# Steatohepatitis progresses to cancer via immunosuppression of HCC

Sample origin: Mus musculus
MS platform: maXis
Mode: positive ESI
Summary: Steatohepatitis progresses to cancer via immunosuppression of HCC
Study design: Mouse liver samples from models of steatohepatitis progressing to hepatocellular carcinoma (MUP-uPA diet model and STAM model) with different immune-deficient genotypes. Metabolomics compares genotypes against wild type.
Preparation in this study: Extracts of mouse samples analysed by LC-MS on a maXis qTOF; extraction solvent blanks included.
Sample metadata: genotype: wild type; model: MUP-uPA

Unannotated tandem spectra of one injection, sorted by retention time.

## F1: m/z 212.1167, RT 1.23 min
84.047:24 84.083:22 120.082:100 125.989:13 129.104:12 147.114:30 162.961:14 167.159:14 203.109:51 212.118:95

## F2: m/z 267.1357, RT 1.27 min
120.082:100 121.085:12 147.113:12 148.996:7 152.055:60 153.055:10 166.081:9 185.129:6 205.103:5 267.133:64

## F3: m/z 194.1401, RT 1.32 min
86.098:82 116.072:30 129.103:29 132.959:36 135.044:30 153.980:45 164.987:28 175.119:40 175.156:30 194.139:100

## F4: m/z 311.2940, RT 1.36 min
81.073:28 83.085:21 109.105:19 137.046:23 157.125:21 163.147:23 246.234:20 263.244:28 265.259:35 311.293:100

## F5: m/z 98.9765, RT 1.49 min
87.005:22 89.508:10 96.011:21 98.977:100

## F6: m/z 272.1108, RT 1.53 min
86.097:5 129.102:7 147.113:4 173.093:7 175.120:8 185.100:6 197.130:5 215.138:4 264.148:8 272.109:100

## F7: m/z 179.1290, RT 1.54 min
84.083:15 86.039:7 86.098:86 101.107:8 119.048:9 129.105:8 130.088:27 147.049:7 147.112:25 179.129:100

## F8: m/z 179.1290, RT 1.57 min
84.082:27 86.098:100 111.091:3 129.104:13 130.087:14 147.115:15 158.006:4 175.117:4 179.129:99

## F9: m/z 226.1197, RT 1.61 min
84.083:7 86.098:7 120.082:100 121.085:7 130.086:5 147.111:4 158.093:4 175.118:20 217.112:7 226.119:44

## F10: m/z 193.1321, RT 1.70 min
86.097:100 87.101:11 112.090:10 116.070:17 129.113:7 130.087:12 135.046:16 140.083:13 175.120:33 193.133:63

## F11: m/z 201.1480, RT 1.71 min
84.083:12 86.098:100 98.976:11 110.077:7 130.091:7 175.121:55 177.013:8 177.981:7 188.146:7 201.147:73

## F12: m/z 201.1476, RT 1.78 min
84.047:7 86.098:100 98.978:9 154.086:4 156.084:4 158.097:11 175.119:27 177.009:6 199.182:9 201.148:56

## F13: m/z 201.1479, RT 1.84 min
86.098:100 87.102:4 116.072:9 130.099:6 156.114:5 158.092:9 175.119:44 176.121:4 199.179:4 201.148:69

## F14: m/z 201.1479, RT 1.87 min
86.098:100 87.103:4 116.073:6 120.081:4 130.100:5 156.116:5 158.093:7 175.120:47 176.122:4 201.149:68

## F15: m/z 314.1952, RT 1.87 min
86.098:100 147.115:36 175.121:28 185.164:65 203.102:48 213.161:42 226.155:31 244.165:82 312.194:61 314.199:63

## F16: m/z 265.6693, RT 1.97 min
84.083:11 86.099:100 87.098:17 112.089:13 129.104:40 143.120:13 175.120:12 199.179:17 227.178:13 264.152:21

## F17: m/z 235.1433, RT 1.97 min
86.097:67 110.072:88 120.067:35 120.083:50 129.105:28 166.064:33 199.166:25 223.152:52 226.133:25 235.141:100

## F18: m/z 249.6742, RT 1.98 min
86.098:90 87.101:5 116.071:3 158.092:5 175.119:37 199.181:100 200.184:15 227.176:37 228.179:6

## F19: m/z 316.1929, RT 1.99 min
86.098:100 116.071:12 147.114:12 175.120:20 199.182:42 227.176:25 229.155:14 307.187:17 314.203:13 316.191:82

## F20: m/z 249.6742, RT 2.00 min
86.098:100 87.102:5 130.097:5 140.082:5 158.094:6 175.119:36 176.121:6 199.181:83 200.185:7 227.175:32

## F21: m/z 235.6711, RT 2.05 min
84.082:10 86.098:100 87.100:6 129.103:14 130.087:9 147.113:22 199.181:71 200.185:5 226.157:12 227.176:33

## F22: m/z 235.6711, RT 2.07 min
84.083:20 86.098:100 87.102:6 129.103:21 130.089:7 147.112:39 199.183:43 226.154:10 227.175:39 234.097:5

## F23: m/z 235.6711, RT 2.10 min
84.082:10 86.098:100 120.084:10 129.103:12 130.086:16 147.114:30 185.167:9 199.178:27 226.160:14 227.179:21

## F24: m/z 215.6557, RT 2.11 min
84.082:20 86.098:100 129.079:5 129.103:12 130.088:19 132.959:6 143.119:28 147.113:30 155.976:5 171.114:5

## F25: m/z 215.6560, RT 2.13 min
84.085:30 86.099:100 129.104:29 130.086:24 132.958:17 142.957:8 143.117:53 147.109:22 150.969:14 209.988:10

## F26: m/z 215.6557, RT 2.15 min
84.082:10 86.097:100 129.103:27 130.086:24 132.961:19 143.119:50 147.115:19 150.974:23 155.975:11 171.109:15

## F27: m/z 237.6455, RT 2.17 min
86.098:100 87.100:9 120.079:8 129.103:10 130.087:7 132.084:9 147.115:15 159.091:32 170.060:6 175.120:48

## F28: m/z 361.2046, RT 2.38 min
86.098:31 120.082:65 201.123:18 215.116:16 221.128:100 229.119:39 243.135:24 249.123:37 310.680:18 361.205:51

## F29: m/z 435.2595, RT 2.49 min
86.098:48 120.082:14 185.164:77 204.135:13 213.160:56 227.104:16 329.182:100 329.686:21 433.249:18 435.263:22

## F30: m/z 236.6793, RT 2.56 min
84.082:56 86.069:17 86.098:45 111.093:17 129.103:100 132.100:31 138.062:18 177.007:28 197.168:31 202.139:17

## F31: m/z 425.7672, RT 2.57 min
86.098:54 110.073:22 120.081:35 129.104:20 136.075:31 201.124:19 213.124:74 215.138:55 223.156:26 425.766:100

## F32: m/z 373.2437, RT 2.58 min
86.098:100 129.106:32 132.103:78 197.128:44 214.155:27 224.142:27 355.237:74 356.226:23 371.234:30 373.243:87

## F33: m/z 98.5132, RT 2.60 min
87.007:100 96.008:75

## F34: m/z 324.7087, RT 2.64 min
84.083:16 86.098:100 120.081:49 129.101:37 136.077:22 147.112:34 192.062:30 199.181:49 215.128:27 310.174:16

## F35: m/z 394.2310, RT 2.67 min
86.097:29 120.083:72 136.076:100 181.097:30 209.092:32 249.160:61 277.117:50 277.154:85 374.169:24 394.234:55

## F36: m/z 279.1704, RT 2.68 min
86.098:50 87.101:6 120.082:100 136.076:3 166.088:12 167.088:4 279.168:62

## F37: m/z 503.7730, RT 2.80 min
86.098:96 120.078:24 129.102:33 136.077:76 159.090:18 171.114:18 215.139:19 217.138:19 501.298:20 503.772:100

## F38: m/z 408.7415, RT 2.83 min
86.098:90 120.082:25 131.119:32 169.133:26 175.119:22 225.124:26 242.149:81 331.208:14 400.231:20 408.740:100

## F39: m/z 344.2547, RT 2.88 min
86.098:56 185.164:35 199.181:44 213.160:93 214.161:10 227.176:100 231.170:19 245.185:15 342.239:14 344.252:57

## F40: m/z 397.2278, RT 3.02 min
86.098:91 116.071:18 120.082:60 129.106:16 143.119:47 173.128:21 229.154:100 395.238:15 395.710:15 397.232:22

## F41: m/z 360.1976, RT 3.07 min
86.099:51 104.055:28 132.103:19 201.125:28 227.180:27 229.156:91 230.159:18 324.860:17 358.233:26 360.194:100

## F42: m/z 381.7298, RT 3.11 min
86.099:100 116.071:21 120.082:37 136.074:20 175.123:29 185.163:42 213.158:26 235.108:25 322.187:74 381.730:40

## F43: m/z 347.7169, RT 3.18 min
86.098:100 110.075:23 120.082:29 121.043:17 132.101:54 175.115:28 178.135:22 223.153:36 251.153:45 333.166:16

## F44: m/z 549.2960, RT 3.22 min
86.099:71 120.082:59 171.110:40 187.145:58 189.122:59 215.138:75 317.183:32 490.765:43 546.344:40 549.291:100

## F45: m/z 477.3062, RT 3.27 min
86.098:46 155.082:13 199.181:56 227.176:100 228.178:12 284.125:25 340.261:35 364.223:26 397.208:10 477.308:94

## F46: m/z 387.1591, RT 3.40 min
120.082:5 126.093:4 134.098:7 180.102:100 181.105:12 305.186:26 306.188:6

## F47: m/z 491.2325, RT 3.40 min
104.055:14 116.072:19 120.082:52 201.108:16 201.131:13 217.132:18 245.128:13 376.171:42 489.286:18 491.231:100

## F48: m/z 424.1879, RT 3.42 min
86.099:31 110.071:17 120.083:17 136.075:15 180.103:26 201.126:13 254.070:15 361.136:17 422.243:17 424.185:100

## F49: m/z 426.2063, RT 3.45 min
180.102:100 181.106:9 305.185:71 306.188:11 424.187:3 426.207:3

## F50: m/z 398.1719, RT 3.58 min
120.081:12 130.048:6 130.066:12 213.124:39 227.119:100 228.124:13 255.112:42 256.112:8 283.110:19 398.169:63

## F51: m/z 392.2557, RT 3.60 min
86.097:71 120.081:50 213.121:20 233.163:46 261.159:100 317.119:47 355.139:20 373.175:38 389.672:20 392.251:63

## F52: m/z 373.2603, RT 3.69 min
86.097:19 144.082:100 161.105:12 167.157:9 168.063:8 185.162:12 195.151:12 213.160:16 274.189:16 373.259:84

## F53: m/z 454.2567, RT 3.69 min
86.096:67 116.073:86 120.082:39 175.117:58 183.151:39 216.135:41 233.165:64 261.157:75 324.185:100 324.681:49

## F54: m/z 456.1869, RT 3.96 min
86.095:10 88.040:9 224.036:6 377.668:7 378.171:8 406.656:12 407.157:7 454.249:7 454.295:8 456.186:100

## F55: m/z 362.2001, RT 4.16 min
150.060:12 194.155:11 222.152:13 240.171:11 268.192:63 269.192:10 281.155:9 316.193:26 326.153:10 362.199:100

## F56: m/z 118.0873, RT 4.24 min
102.029:10 118.086:100

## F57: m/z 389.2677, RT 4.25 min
159.117:41 209.117:26 211.150:27 333.222:24 335.247:26 351.229:27 353.247:96 354.250:30 371.263:100 387.251:80

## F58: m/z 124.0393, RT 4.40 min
80.052:4 124.039:100

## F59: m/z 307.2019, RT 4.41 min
122.096:46 126.094:5 164.109:16 165.090:6 180.104:5 182.118:100 183.117:8 247.179:22 248.188:7 307.200:72

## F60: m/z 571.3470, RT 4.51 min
86.098:19 120.082:42 136.071:21 174.133:20 355.265:91 373.273:100 374.277:37 391.288:27 473.335:18 568.584:15

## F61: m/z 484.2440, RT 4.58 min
86.099:10 180.101:8 227.153:8 331.162:20 359.157:100 360.161:18 371.260:9 385.276:7 449.317:7 484.245:25

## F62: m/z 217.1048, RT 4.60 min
115.954:19 132.944:10 133.982:18 158.991:12 174.989:13 176.114:17 191.113:14 197.112:14 200.018:12 217.104:100

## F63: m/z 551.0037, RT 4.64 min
86.097:31 131.081:32 159.076:33 284.202:17 518.214:25 548.312:20 549.267:19 549.311:17 549.384:28 551.000:100

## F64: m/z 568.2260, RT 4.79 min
393.211:37 411.222:63 412.224:17 429.233:33 447.243:24 509.187:10 527.197:77 528.201:19 545.211:100 546.212:18

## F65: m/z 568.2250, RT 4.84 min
393.210:31 411.221:57 429.233:46 430.235:12 447.240:26 509.185:15 527.199:77 528.203:24 545.211:100 546.211:26

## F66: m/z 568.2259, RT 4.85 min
393.211:13 411.220:31 412.223:9 429.232:19 447.246:13 527.200:53 528.202:13 545.209:100 546.214:21 547.202:8

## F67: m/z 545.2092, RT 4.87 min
355.267:93 373.275:46 393.211:28 409.182:28 411.221:75 429.233:35 429.302:76 447.244:30 527.194:100 545.206:95

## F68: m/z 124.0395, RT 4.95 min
123.033:5 123.056:62 123.093:6 124.039:100 124.059:11 124.087:15

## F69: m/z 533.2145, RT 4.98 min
142.940:58 201.125:38 362.235:32 378.236:21 435.248:30 483.264:27 511.254:39 530.360:22 531.353:30 533.220:100

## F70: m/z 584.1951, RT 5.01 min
120.081:29 409.185:69 411.220:30 412.212:29 427.196:100 429.235:51 527.199:50 543.166:84 545.218:64 546.216:33

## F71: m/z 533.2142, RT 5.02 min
142.941:96 143.034:16 279.250:13 357.283:21 362.231:16 465.250:19 531.215:12 531.258:13 531.359:23 533.214:100

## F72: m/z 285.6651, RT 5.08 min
197.110:17 206.115:57 215.122:72 224.125:100 233.129:82 242.137:83 251.141:48 260.146:39 263.149:23 272.155:56

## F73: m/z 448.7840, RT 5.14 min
133.101:18 355.265:46 373.278:26 410.262:19 411.225:15 419.769:22 429.232:46 437.276:66 437.780:27 447.245:100

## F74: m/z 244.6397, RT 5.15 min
98.975:13 197.112:12 203.105:11 206.116:30 211.117:11 215.119:87 224.077:13 224.126:96 233.130:100 242.138:55

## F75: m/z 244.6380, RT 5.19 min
171.035:18 185.132:22 206.117:20 215.120:42 223.117:80 224.126:61 232.119:33 233.130:92 241.127:100 242.136:39

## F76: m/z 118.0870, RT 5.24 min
116.524:13 118.087:100

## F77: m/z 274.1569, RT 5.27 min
135.119:27 215.122:34 224.126:93 227.126:27 233.131:67 250.130:32 254.148:25 255.159:27 263.149:85 272.155:100

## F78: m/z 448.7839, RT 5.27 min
355.267:20 410.259:14 411.220:16 429.235:37 437.276:35 437.776:23 446.281:100 446.779:52 447.243:63 447.280:36

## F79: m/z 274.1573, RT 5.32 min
95.085:31 187.107:35 214.105:43 215.122:86 224.127:75 233.130:100 256.164:69 260.147:48 263.154:33 272.158:61

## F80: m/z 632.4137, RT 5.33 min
355.262:35 356.267:15 373.272:12 411.221:21 429.234:24 447.242:36 465.253:26 605.402:21 605.908:17 632.415:100

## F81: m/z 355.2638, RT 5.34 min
157.102:10 173.130:10 199.150:10 247.175:10 261.182:9 273.192:9 275.199:10 337.266:15 353.233:15 355.261:100

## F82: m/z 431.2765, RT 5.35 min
355.266:29 357.213:8 373.276:18 391.290:13 411.304:10 412.279:8 413.310:19 415.296:8 429.230:11 431.274:100

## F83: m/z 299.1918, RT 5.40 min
79.056:11 93.073:11 109.099:6 110.073:15 124.138:5 147.074:13 156.079:19 157.077:6 290.151:5 299.192:100

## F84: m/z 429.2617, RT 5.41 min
103.091:6 185.112:6 220.068:6 367.972:7 411.251:10 413.301:8 414.293:7 414.330:6 427.220:6 429.260:100

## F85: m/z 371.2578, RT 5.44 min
149.130:26 153.090:31 159.121:38 185.132:30 225.164:27 353.250:56 354.250:40 355.258:100 369.271:41 371.254:99

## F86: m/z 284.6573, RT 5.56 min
149.136:10 187.151:11 197.112:11 214.113:30 223.118:100 232.124:48 241.128:46 253.141:23 262.143:15 263.143:13

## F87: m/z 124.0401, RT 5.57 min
99.948:7 124.039:100

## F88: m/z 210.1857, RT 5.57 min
97.045:7 123.079:9 125.985:6 135.117:7 140.149:10 150.066:13 167.020:6 181.124:10 193.109:7 210.187:100

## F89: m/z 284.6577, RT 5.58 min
196.099:18 205.111:27 214.111:28 223.116:57 232.125:63 241.128:100 253.138:87 262.143:40 271.155:24 273.147:21

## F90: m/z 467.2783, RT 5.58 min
371.261:32 389.268:30 417.247:34 426.253:25 427.212:34 435.261:56 435.762:23 444.265:100 445.222:52 463.240:97

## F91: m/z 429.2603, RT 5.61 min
85.030:19 355.267:12 356.264:12 373.275:14 374.261:12 389.269:12 411.299:13 427.214:13 427.245:12 429.265:100

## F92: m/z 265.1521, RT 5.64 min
169.072:14 177.085:9 190.097:11 206.117:24 215.121:27 224.125:100 233.132:44 242.138:35 254.146:79 263.149:25

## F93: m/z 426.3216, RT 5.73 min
149.101:15 241.197:13 337.255:36 353.261:16 355.263:100 356.266:48 371.258:20 373.278:100 374.282:18 426.326:53

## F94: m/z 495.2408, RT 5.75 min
136.085:7 279.230:7 307.273:7 335.192:11 351.157:7 397.271:100 398.280:39 415.301:7 475.750:8 493.257:13

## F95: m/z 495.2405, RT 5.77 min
205.158:10 298.160:9 359.284:11 397.273:100 398.275:26 399.271:9 402.278:8 413.285:10 476.285:11 492.298:12

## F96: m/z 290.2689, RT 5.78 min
131.006:12 194.127:8 233.129:8 242.248:13 243.172:13 254.134:8 254.243:8 270.163:11 279.066:8 290.267:100

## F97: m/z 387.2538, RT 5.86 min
109.103:21 179.949:17 195.122:22 275.172:23 311.203:35 333.206:23 369.236:61 371.260:21 385.189:20 387.251:100

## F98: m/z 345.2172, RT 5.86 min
123.056:12 147.055:19 170.065:15 183.058:13 184.075:21 219.076:30 284.201:29 285.195:47 286.202:28 345.213:100

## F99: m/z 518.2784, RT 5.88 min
125.100:16 239.169:14 358.234:15 395.223:24 413.234:79 414.236:16 431.246:64 449.256:94 467.271:100 495.266:82

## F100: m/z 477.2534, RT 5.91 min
335.193:6 353.202:6 395.223:11 413.236:13 431.248:34 432.246:11 449.258:100 450.263:27 451.263:9 477.257:19
